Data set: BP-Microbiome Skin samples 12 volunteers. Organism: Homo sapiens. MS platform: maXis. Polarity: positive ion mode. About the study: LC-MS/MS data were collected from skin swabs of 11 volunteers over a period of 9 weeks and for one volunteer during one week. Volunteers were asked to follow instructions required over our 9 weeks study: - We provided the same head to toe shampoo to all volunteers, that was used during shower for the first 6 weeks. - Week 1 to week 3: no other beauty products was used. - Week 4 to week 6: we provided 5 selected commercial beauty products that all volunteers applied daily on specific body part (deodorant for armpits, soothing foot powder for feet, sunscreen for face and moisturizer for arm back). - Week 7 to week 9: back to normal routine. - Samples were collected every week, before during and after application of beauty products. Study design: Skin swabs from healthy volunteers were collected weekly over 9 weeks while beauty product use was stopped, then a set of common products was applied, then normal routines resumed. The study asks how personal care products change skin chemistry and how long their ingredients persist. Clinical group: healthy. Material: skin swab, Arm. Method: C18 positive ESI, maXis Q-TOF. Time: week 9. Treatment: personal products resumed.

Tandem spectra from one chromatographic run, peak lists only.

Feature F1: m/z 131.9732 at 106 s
131.973 (100), 121.039 (69), 102.029 (61), 90.060 (58), 122.021 (57), 113.965 (50), 100.019 (47), 115.076 (44)

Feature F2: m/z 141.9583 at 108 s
113.100 (100), 106.963 (77), 125.094 (69), 114.091 (55), 82.941 (54)

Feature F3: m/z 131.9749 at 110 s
114.101 (100), 99.014 (76), 97.028 (64), 110.017 (64), 90.946 (52), 113.963 (49), 94.045 (27)

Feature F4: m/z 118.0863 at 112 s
118.086 (100), 118.381 (13), 118.163 (12), 118.437 (11), 116.966 (5)

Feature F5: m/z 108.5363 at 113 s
87.007 (100), 95.012 (82), 97.010 (53), 100.988 (36), 106.889 (24)

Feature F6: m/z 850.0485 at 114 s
807.995 (100), 247.020 (61), 654.915 (51), 809.004 (48), 630.963 (46), 793.360 (45), 401.035 (41), 809.065 (40), 235.965 (38), 563.966 (38), 850.048 (35), 243.940 (34), 299.939 (34), 704.247 (32), 757.180 (32), 562.044 (31), 265.008 (29), 336.889 (28), 181.094 (27), 358.933 (24), 546.655 (24), 675.970 (24), 790.982 (24), 583.971 (24), 410.771 (23), 576.816 (21), 635.215 (21), 611.659 (18)

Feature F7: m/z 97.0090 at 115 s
97.009 (100), 95.012 (39)

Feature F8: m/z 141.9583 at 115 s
123.079 (100), 95.107 (79), 118.044 (61), 107.087 (59), 95.085 (56), 117.964 (55), 125.094 (49), 102.033 (45), 122.940 (38), 97.067 (37)

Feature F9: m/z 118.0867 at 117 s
118.086 (100), 117.059 (20), 117.962 (17), 118.068 (15)

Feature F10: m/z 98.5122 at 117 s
98.510 (100), 74.982 (67), 87.505 (61)

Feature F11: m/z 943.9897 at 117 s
943.995 (100), 468.915 (16), 521.599 (14), 682.404 (14), 155.113 (12), 137.070 (11), 424.912 (10), 638.777 (10), 677.967 (10), 782.162 (10), 726.942 (9), 939.199 (9), 891.830 (8), 914.279 (8), 540.089 (8), 667.074 (8), 545.949 (8), 649.848 (8), 883.603 (7), 793.125 (7), 927.981 (6), 804.023 (6), 826.488 (5), 764.214 (5), 931.290 (5), 900.608 (4), 681.460 (3), 925.137 (3)

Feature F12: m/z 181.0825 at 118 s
131.976 (100), 159.964 (84), 175.989 (73), 93.067 (72), 118.946 (72), 113.963 (71), 123.080 (71), 160.001 (68), 139.980 (63), 137.060 (59), 145.955 (59), 133.027 (57), 141.953 (54), 157.973 (49), 162.006 (49), 165.051 (47), 97.030 (45), 97.969 (45), 151.930 (38), 98.962 (21), 153.909 (20), 165.110 (12), 176.113 (12)

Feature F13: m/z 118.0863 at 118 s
118.085 (100), 86.016 (43)

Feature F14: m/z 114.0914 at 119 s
114.092 (100), 113.059 (49), 113.074 (18)

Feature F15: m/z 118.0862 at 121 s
118.087 (100), 102.057 (24)

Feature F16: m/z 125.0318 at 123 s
74.879 (100), 107.946 (92), 81.069 (84)

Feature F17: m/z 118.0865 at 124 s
118.086 (100), 116.969 (28), 117.576 (23), 117.050 (19), 118.398 (6), 118.351 (5)

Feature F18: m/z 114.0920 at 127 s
114.090 (100), 83.036 (37), 83.057 (27)

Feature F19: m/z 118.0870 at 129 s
118.088 (100), 82.939 (23), 99.950 (18)

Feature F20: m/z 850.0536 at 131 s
807.998 (100), 461.998 (30), 850.043 (29), 634.995 (26), 226.926 (24), 505.160 (24), 577.236 (24), 412.986 (24), 672.007 (24), 199.113 (23), 209.087 (23), 343.975 (23), 120.002 (23), 225.936 (23), 420.881 (22), 451.961 (22), 471.947 (21), 606.934 (21), 327.120 (21), 590.141 (20), 697.023 (20), 228.906 (20), 283.135 (20), 449.121 (20), 809.997 (20), 625.006 (19), 456.953 (19), 768.066 (19)

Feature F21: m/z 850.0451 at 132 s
808.008 (100), 850.033 (42), 501.152 (36), 365.125 (29), 247.927 (29), 519.174 (29), 558.510 (28), 395.035 (27), 469.967 (26), 563.969 (26), 299.925 (25), 237.997 (23), 319.933 (23), 375.014 (23), 471.947 (23), 175.989 (22), 455.153 (22), 485.022 (21), 809.003 (21), 246.917 (20), 408.972 (19), 721.502 (19), 502.162 (19), 676.012 (18), 753.181 (18), 403.156 (18), 501.988 (18), 574.931 (18)

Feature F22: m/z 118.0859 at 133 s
118.086 (100), 81.198 (14)

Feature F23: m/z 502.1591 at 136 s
502.165 (100), 137.058 (44), 454.406 (31), 138.065 (29), 257.081 (28), 460.849 (26), 281.079 (25), 186.061 (24), 353.202 (24), 369.113 (21), 258.134 (20), 482.010 (20), 219.056 (20), 212.055 (19), 299.092 (19), 374.952 (19), 436.932 (19), 303.116 (19), 370.118 (19), 478.138 (18), 183.098 (17), 308.262 (17), 431.147 (17), 307.107 (16), 312.053 (16), 177.048 (15), 368.907 (15), 304.129 (13)

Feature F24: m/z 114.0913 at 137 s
114.093 (100), 86.075 (18), 98.319 (15)

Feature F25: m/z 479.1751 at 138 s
209.081 (100), 192.074 (71), 227.090 (52), 178.060 (50), 208.064 (48), 184.072 (45), 299.147 (45), 233.127 (45), 252.923 (43), 170.057 (42), 264.099 (42), 135.052 (42), 294.097 (42), 99.093 (39), 273.035 (38), 281.101 (38), 185.079 (36), 311.111 (36), 222.077 (33), 282.106 (33), 228.092 (33), 269.143 (31), 216.966 (30), 435.110 (30), 461.229 (30), 235.086 (29), 251.095 (29), 399.198 (29)

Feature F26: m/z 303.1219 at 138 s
137.062 (100), 138.062 (32), 171.113 (31), 301.148 (21), 241.082 (21), 143.116 (21), 201.093 (20), 284.914 (20), 286.063 (19), 250.161 (18), 80.949 (18), 129.101 (17), 120.126 (17), 285.122 (17), 89.059 (15), 187.131 (15), 261.065 (13), 285.092 (13), 106.101 (12), 194.068 (12), 273.104 (12), 286.268 (12), 285.277 (11), 267.170 (10), 199.108 (9), 286.147 (9), 115.928 (6), 256.084 (3)

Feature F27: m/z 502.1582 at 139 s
502.158 (100), 317.088 (46), 387.090 (25), 498.209 (25), 339.199 (24), 238.125 (24), 241.141 (23), 281.132 (22), 279.122 (20), 263.086 (19), 285.109 (18), 499.252 (18), 254.106 (18), 397.230 (18), 411.114 (17), 481.312 (17), 207.059 (16), 219.059 (16), 500.190 (16), 196.059 (16), 489.242 (15), 75.042 (15), 315.938 (15), 113.065 (14), 397.203 (14), 452.188 (14), 461.241 (14), 382.100 (13)

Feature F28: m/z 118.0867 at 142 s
118.087 (100), 118.033 (11), 117.052 (11), 117.970 (10)

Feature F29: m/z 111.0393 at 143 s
99.016 (100), 87.001 (82), 93.051 (80), 100.049 (33)

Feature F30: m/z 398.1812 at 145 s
167.072 (100), 173.082 (48), 177.067 (45), 241.129 (43), 175.143 (41), 302.140 (41), 186.156 (37), 363.160 (35), 251.281 (34), 337.170 (34), 124.999 (34), 129.097 (33), 169.098 (33), 140.065 (32), 235.095 (31), 215.102 (29), 313.097 (27), 333.141 (27), 396.157 (27), 320.090 (27), 357.222 (25), 316.893 (25), 329.237 (24), 340.155 (24), 335.180 (23), 326.132 (20), 353.190 (5), 373.084 (4)

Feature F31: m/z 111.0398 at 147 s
99.014 (100), 96.012 (67), 111.037 (65), 83.865 (49), 87.001 (48)

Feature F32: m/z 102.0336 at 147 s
97.033 (100), 88.022 (72), 79.018 (57)

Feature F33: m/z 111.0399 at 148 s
88.024 (100), 91.028 (95), 105.019 (94), 74.977 (85), 99.014 (77), 87.002 (73), 100.033 (56), 79.013 (52)

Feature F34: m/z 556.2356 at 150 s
347.147 (100), 554.056 (46), 309.149 (26), 271.091 (25), 148.072 (24), 163.071 (24), 181.089 (24), 155.071 (23), 217.084 (23), 147.037 (23), 219.101 (23), 291.085 (23), 439.242 (22), 520.406 (21), 213.093 (20), 255.017 (20), 279.043 (20), 495.091 (20), 424.199 (19), 197.118 (19), 385.098 (19), 449.121 (19), 311.123 (18), 348.143 (18), 281.142 (18), 175.075 (17), 237.059 (17), 375.145 (17)

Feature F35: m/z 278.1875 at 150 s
278.189 (100), 154.085 (96), 123.051 (88), 121.085 (74), 205.096 (74), 102.089 (71), 159.104 (71), 130.061 (70), 239.081 (69), 258.904 (69), 149.021 (68), 206.105 (64), 225.112 (64), 225.153 (57), 189.045 (55), 243.152 (55), 243.047 (48), 243.119 (48), 233.130 (47), 244.126 (44), 204.089 (40), 263.086 (40), 234.124 (38), 178.889 (35), 179.094 (29)

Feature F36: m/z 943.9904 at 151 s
943.989 (100), 719.244 (42), 327.207 (36), 181.052 (33), 502.269 (33), 719.064 (29), 641.050 (29), 147.043 (28), 252.041 (28), 343.135 (28), 455.305 (27), 221.121 (27), 356.959 (27), 583.049 (27), 830.992 (26), 479.152 (26), 752.941 (25), 168.063 (24), 269.010 (24), 529.978 (23), 396.114 (23), 446.164 (23), 306.143 (22), 573.988 (22), 660.845 (22), 368.907 (21), 382.182 (21), 459.216 (21)

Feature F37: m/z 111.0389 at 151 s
99.015 (100), 88.021 (93), 91.056 (84), 87.003 (78), 103.978 (30)

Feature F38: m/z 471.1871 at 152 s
471.183 (100), 283.112 (57), 283.151 (49), 201.062 (42), 225.076 (37), 231.053 (32), 222.127 (32), 213.127 (31), 327.120 (28), 253.920 (27), 265.139 (26), 201.039 (25), 242.065 (25), 451.479 (25), 469.152 (25), 234.051 (24), 307.097 (24), 210.094 (22), 337.108 (22), 373.011 (22), 412.001 (22), 425.154 (22), 445.115 (22), 408.808 (21), 454.288 (21), 468.193 (20), 375.130 (18), 469.247 (17)

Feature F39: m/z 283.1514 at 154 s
251.086 (100), 183.069 (69), 143.083 (64), 260.087 (59), 267.187 (58), 280.249 (58), 96.912 (57), 105.072 (57), 137.102 (56), 145.109 (56), 159.119 (53), 101.060 (52), 229.117 (51), 237.117 (49), 222.115 (44), 177.003 (42), 259.122 (40), 265.140 (38), 281.229 (38), 281.132 (33), 183.098 (21), 220.932 (19), 220.899 (11)

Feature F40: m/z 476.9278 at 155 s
171.116 (100), 143.121 (89), 259.903 (75), 173.061 (72), 233.118 (72), 262.123 (72), 263.076 (68), 349.126 (68), 474.264 (68), 295.100 (67), 454.034 (67), 156.077 (66), 159.069 (66), 239.111 (65), 476.926 (65), 368.300 (62), 107.047 (61), 265.089 (59), 244.114 (57), 312.148 (56), 294.203 (54), 163.063 (53), 286.140 (53), 186.118 (52), 173.082 (51), 243.965 (51), 245.075 (51), 202.101 (49)

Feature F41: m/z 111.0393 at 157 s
90.007 (100), 88.022 (84), 87.004 (82), 102.031 (82), 99.013 (75), 97.030 (71), 79.017 (68), 99.854 (25), 108.016 (25)

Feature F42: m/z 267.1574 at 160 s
267.156 (100), 175.094 (77), 232.130 (57), 183.098 (49), 193.087 (42), 206.014 (42), 145.063 (41), 165.049 (39), 162.080 (39), 214.916 (38), 249.159 (38), 251.096 (33), 123.099 (29), 181.086 (28), 251.140 (16), 233.197 (15)

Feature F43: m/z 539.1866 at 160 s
539.185 (100), 311.067 (19), 348.161 (18), 297.074 (17), 299.085 (17), 417.113 (17), 491.184 (16), 195.092 (15), 337.112 (14), 365.121 (14), 175.054 (14), 267.154 (14), 473.265 (14), 519.486 (14), 388.668 (14), 101.060 (13), 413.192 (13), 181.053 (13), 207.085 (13), 489.203 (13), 303.121 (12), 355.106 (12), 105.072 (12), 317.145 (12), 510.495 (12), 175.033 (12), 295.124 (12), 386.132 (12)

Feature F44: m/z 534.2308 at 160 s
271.096 (100), 137.061 (86), 285.112 (63), 149.059 (58), 196.123 (48), 110.034 (41), 214.098 (40), 481.160 (39), 213.098 (39), 297.036 (39), 315.127 (38), 451.165 (37), 262.132 (36), 191.141 (36), 242.074 (36), 315.105 (36), 352.168 (35), 527.030 (35), 137.075 (34), 162.069 (34), 163.060 (34), 321.108 (34), 167.068 (34), 198.155 (34), 315.179 (34), 273.071 (33), 273.111 (33), 317.046 (33)

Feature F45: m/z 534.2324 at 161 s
137.058 (100), 360.985 (40), 271.094 (28), 529.607 (25), 167.070 (24), 273.114 (23), 285.107 (22), 283.102 (22), 289.019 (22), 315.118 (22), 302.101 (21), 420.204 (21), 123.042 (21), 316.052 (21), 328.116 (21), 191.103 (20), 527.779 (20), 303.135 (20), 481.195 (20), 482.198 (20), 200.071 (19), 212.087 (19), 265.090 (19), 449.155 (19), 391.117 (19), 430.050 (19), 179.066 (19), 383.271 (19)

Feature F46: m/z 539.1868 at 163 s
539.187 (100), 526.998 (23), 451.483 (21), 510.073 (20), 272.815 (19), 151.042 (18), 139.067 (18), 238.092 (18), 435.181 (18), 286.075 (17), 537.284 (17), 237.114 (17), 250.976 (16), 337.104 (16), 182.083 (16), 191.106 (15), 375.141 (15), 122.036 (14), 265.147 (14), 376.139 (14), 208.113 (13), 205.073 (13), 213.110 (13), 293.092 (13), 389.134 (13), 498.494 (13), 181.046 (12), 450.867 (12)

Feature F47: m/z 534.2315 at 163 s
137.059 (100), 271.096 (96), 253.087 (76), 191.070 (68), 167.075 (68), 250.938 (63), 422.702 (62), 212.084 (59), 403.140 (58), 258.093 (56), 147.072 (55), 151.035 (55), 161.056 (55), 271.788 (55), 241.101 (53), 179.051 (52), 269.173 (51), 410.997 (51), 281.082 (50), 285.102 (50), 123.046 (49), 532.185 (49), 209.121 (48), 303.115 (48), 411.715 (47), 475.178 (47), 89.057 (46), 163.076 (46)

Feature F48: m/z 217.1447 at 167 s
155.067 (100), 97.069 (74), 196.051 (67), 125.092 (66), 173.077 (60), 217.147 (57), 131.047 (56), 173.035 (55), 181.126 (52), 201.090 (52), 183.106 (50), 186.064 (47), 189.088 (46), 189.108 (43), 174.999 (42), 176.951 (40), 199.097 (35), 164.937 (32), 207.870 (26), 181.153 (12)

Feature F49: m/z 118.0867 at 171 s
118.085 (100), 118.357 (10), 116.967 (8)

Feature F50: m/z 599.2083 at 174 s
205.049 (100), 599.204 (92), 371.135 (50), 133.856 (48), 277.170 (46), 132.100 (38), 198.094 (38), 530.303 (38), 168.075 (37), 405.198 (37), 533.797 (37), 249.117 (36), 462.708 (36), 279.162 (36), 419.125 (35), 597.426 (35), 217.116 (34), 592.781 (34), 124.052 (33), 281.159 (33), 356.223 (33), 187.071 (32), 415.722 (31), 597.354 (31), 355.218 (31), 138.049 (30), 149.097 (30), 369.216 (30)

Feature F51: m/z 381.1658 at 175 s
181.050 (100), 381.169 (96), 346.154 (93), 379.150 (68), 182.059 (62), 270.067 (62), 167.070 (59), 218.098 (57), 250.089 (54), 152.048 (54), 207.061 (54), 301.105 (54), 232.075 (53), 199.049 (52), 179.064 (51), 250.152 (49), 137.058 (48), 208.063 (48), 296.194 (48), 337.243 (48), 345.188 (48), 109.066 (47), 183.047 (45), 161.089 (44), 361.152 (42), 303.108 (41), 138.126 (40), 125.097 (39)
